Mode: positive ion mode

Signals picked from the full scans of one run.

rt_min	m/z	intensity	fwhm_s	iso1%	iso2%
2.79	231.907	4.5e3	22	-	-
2.79	495.766	4.5e3	2	53	-
2.79	911.946	3.8e3	2	84	-
2.79	442.926	7.8e3	2	83	-
2.79	882.566	5.7e3	2	54	-
2.79	441.788	4.6e3	3	56	-
2.79	663.888	4.3e3	3	93	-
2.79	294.861	3.1e3	2	46	-
2.80	239.966	7.1e3	9	-	-
2.80	481.495	6.9e3	2	62	-
2.80	481.748	6.3e3	2	-	-
2.80	448.259	4.0e3	2	45	-
2.80	555.363	3.9e3	2	-	-
2.80	537.288	3.5e3	3	61	-
2.81	609.298	5.0e3	3	45	-
2.81	409.198	3.4e3	2	61	-
2.81	472.775	3.3e3	3	56	-
2.81	658.685	3.7e3	3	84	-
2.81	455.228	3.5e3	2	-	-
2.81	325.188	3.1e3	3	36	-
2.82	711.308	5.5e3	3	74	-
2.82	505.525	4.4e3	3	-	-
2.82	692.336	3.3e3	2	60	-
2.82	505.273	3.4e3	3	70	-
2.83	521.781	6.7e3	2	62	-
2.83	513.300	4.6e3	3	-	-
2.83	239.966	7.9e3	3	-	-
2.83	257.979	6.9e3	6	-	-
2.83	631.344	5.6e3	3	69	-
2.83	513.049	3.9e3	3	-	-
2.84	481.260	1.3e4	2	-	-
2.84	416.259	3.6e3	2	54	-
2.84	506.952	3.5e3	3	71	-
2.85	645.315	3.8e3	2	60	-
2.85	539.788	3.9e3	4	105	-
2.86	394.196	3.9e3	2	-	-
2.86	429.269	3.5e3	4	-	-
2.86	590.303	3.4e3	2	-	-
2.87	594.614	1.6e4	3	96	-
2.87	578.253	9.0e3	2	82	-
2.87	847.900	8.2e3	2	94	-
2.87	434.194	7.3e3	2	27	-
2.87	433.941	7.1e3	2	55	-
2.87	751.899	5.4e3	2	85	-
2.87	552.531	3.4e3	2	68	-
2.88	501.605	1.4e4	2	90	-
2.88	393.451	5.7e3	2	-	-
2.88	552.784	4.1e3	2	36	-
2.88	523.933	4.0e3	2	105	-
2.88	416.228	3.6e3	2	-	-
2.89	520.804	1.3e4	2	58	-
2.89	393.200	6.1e3	2	-	-
2.89	516.315	5.6e3	2	-	-
2.89	577.553	5.3e3	2	42	-
2.89	374.227	3.3e3	2	-	-
2.90	577.304	4.4e3	2	95	-
2.90	459.646	3.3e3	2	-	-
2.90	681.382	6.1e3	2	69	-
2.91	520.332	1.6e4	2	-	-
2.91	462.743	1.1e4	2	55	-
2.91	703.366	4.5e3	2	32	-
2.91	461.748	4.4e3	3	58	-
2.91	581.311	4.1e3	2	-	-
2.91	525.287	9.3e3	2	22	-
2.92	257.975	6.5e3	3	-	-
2.92	394.861	7.0e3	3	57	-
2.93	572.813	2.3e4	2	56	-
2.93	591.787	7.9e3	2	65	-
2.93	583.803	7.2e3	2	59	-
2.93	471.260	1.0e4	2	-	-
2.93	631.373	9.6e3	2	24	-
2.93	471.010	8.3e3	3	51	-
2.93	627.674	4.5e3	3	104	-
2.93	483.763	3.4e3	3	-	-
2.94	630.357	9.8e3	2	66	-
2.94	564.813	5.8e3	3	51	-
2.94	506.509	5.1e3	3	70	-
2.94	562.289	4.8e3	2	94	-
2.94	420.577	4.1e3	3	88	-
2.94	564.320	3.9e3	2	-	-
2.94	304.211	3.7e3	2	-	-
2.94	421.970	3.7e3	2	48	-
2.94	422.220	3.4e3	2	-	-
2.94	506.758	6.2e3	2	-	-
2.94	419.720	3.8e3	2	-	-
2.95	239.969	7.6e3	10	-	-
2.95	532.254	4.0e3	3	-	-
2.96	599.838	7.3e3	2	66	-
2.96	448.210	4.2e3	3	-	-
2.96	499.891	4.0e3	2	84	-
2.96	257.979	6.8e3	11	-	-
2.96	439.242	3.8e3	2	-	-
2.96	375.169	3.6e3	2	47	-
2.96	375.421	3.2e3	3	-	-
2.97	569.307	4.8e3	2	-	-
2.97	438.993	4.8e3	3	54	-
2.97	584.989	4.2e3	2	96	-
2.97	439.250	3.8e3	3	-	-
2.97	564.359	1.3e4	2	21	-
2.97	239.966	8.2e3	6	-	-
2.97	118.122	4.8e3	43	-	-
2.98	448.545	3.9e3	4	74	-
2.99	374.228	1.6e4	2	18	-
2.99	360.213	4.9e3	3	-	-
2.99	459.518	3.2e3	2	-	-
3.00	459.268	4.3e3	2	56	-
3.00	592.368	6.6e3	3	-	-
3.00	561.789	5.2e3	2	-	-
3.00	436.753	5.1e3	3	67	-
3.00	561.540	4.4e3	3	72	-
3.00	702.697	3.8e3	2	122	-
3.01	183.185	7.9e3	2	15	-
3.01	616.662	5.6e3	2	104	-
3.01	553.297	5.4e3	2	57	-
3.01	691.332	6.4e3	3	37	-
3.01	660.338	3.5e3	3	-	-
3.01	539.960	3.4e3	3	-	-
3.02	280.101	8.5e3	2	-	-
3.02	120.081	5.8e3	2	-	-
3.02	458.862	4.3e3	2	-	-
3.02	229.144	3.4e3	2	-	-
3.02	508.027	1.0e4	2	-	-
3.02	604.297	4.7e3	4	34	21
3.02	496.283	3.7e3	2	76	-
3.03	507.776	9.0e3	2	73	-
3.03	676.698	4.2e3	3	120	-
3.03	783.853	1.9e4	3	81	-
3.03	608.385	7.0e3	2	-	-
3.03	535.556	6.5e3	3	85	-
3.03	652.024	3.5e3	3	99	-
3.05	646.840	5.1e3	3	88	-
3.05	418.730	3.2e3	2	49	-
3.06	520.269	9.6e3	2	89	-
3.06	360.213	1.0e4	2	17	-
3.06	239.969	7.9e3	5	-	-
3.06	229.121	4.2e3	2	-	-
3.06	779.897	3.9e3	2	71	-
3.06	201.122	3.2e3	2	-	-
3.07	540.041	4.3e3	2	35	-
3.07	540.293	3.6e3	2	-	-
3.07	539.794	3.2e3	3	-	-
3.08	515.420	2.3e4	2	28	5
3.08	408.212	6.6e3	3	25	17
3.08	502.774	3.2e3	2	-	-
3.08	491.732	1.2e4	2	47	-
3.09	272.936	7.1e3	2	-	-
3.09	491.941	5.8e3	2	-	-
3.09	569.639	5.4e3	3	85	-
3.09	418.202	4.5e3	3	-	-
3.09	427.483	4.0e3	3	47	-
3.09	797.448	3.8e3	2	38	-
3.09	556.989	2.1e4	2	91	-
3.09	834.979	5.4e3	3	90	-
3.09	627.324	4.8e3	3	95	-
3.09	491.258	4.1e3	2	82	-
3.09	652.412	4.1e3	2	28	-
3.09	427.730	3.6e3	2	-	-
3.11	539.298	1.5e4	2	89	-
3.11	808.442	5.8e3	2	75	-
3.12	497.211	2.1e4	2	74	-
3.12	745.312	7.5e3	2	74	-
3.12	509.860	4.7e3	2	80	-
3.12	245.086	4.6e3	3	-	-
3.12	484.562	4.4e3	2	78	-
3.12	737.327	4.0e3	2	75	-
3.12	491.885	3.7e3	2	96	-
3.12	451.217	2.4e4	2	21	-
3.12	552.305	5.7e3	2	58	-
3.13	470.761	1.0e4	2	58	-
3.13	422.551	7.8e3	2	78	-
3.13	633.323	6.3e3	2	65	-
3.13	655.886	4.7e3	2	69	-
3.14	537.906	3.7e3	2	78	-
3.14	403.933	3.6e3	3	27	-
3.14	273.166	1.5e4	3	15	-
3.15	229.142	1.0e4	4	14	-
3.15	576.301	4.9e3	2	60	-
3.15	526.311	3.4e3	2	-	-
3.15	559.344	1.0e4	2	-	-
3.15	724.343	8.9e3	2	69	-
3.15	713.424	7.5e3	2	41	-
3.15	357.214	3.2e3	2	48	-
3.16	239.088	1.7e4	3	9	-
3.16	217.107	6.0e3	3	-	-
3.16	562.304	4.9e3	3	-	-
3.16	408.212	3.7e3	3	23	-
3.16	502.325	3.6e3	2	-	-
3.16	702.629	3.4e3	3	-	-
3.16	260.185	1.0e4	2	13	-
3.16	521.020	3.9e3	3	-	-
3.16	572.830	3.8e3	2	76	-
3.16	520.771	3.5e3	3	58	-
3.16	562.508	3.4e3	2	-	-
3.17	358.713	1.4e4	2	33	-
3.17	716.424	5.2e3	2	39	-
3.17	377.686	3.9e3	2	41	-
3.17	257.979	6.5e3	14	-	-
3.17	394.195	3.2e3	3	-	-
3.19	598.602	3.3e3	2	91	-
3.19	521.806	7.0e3	2	60	-
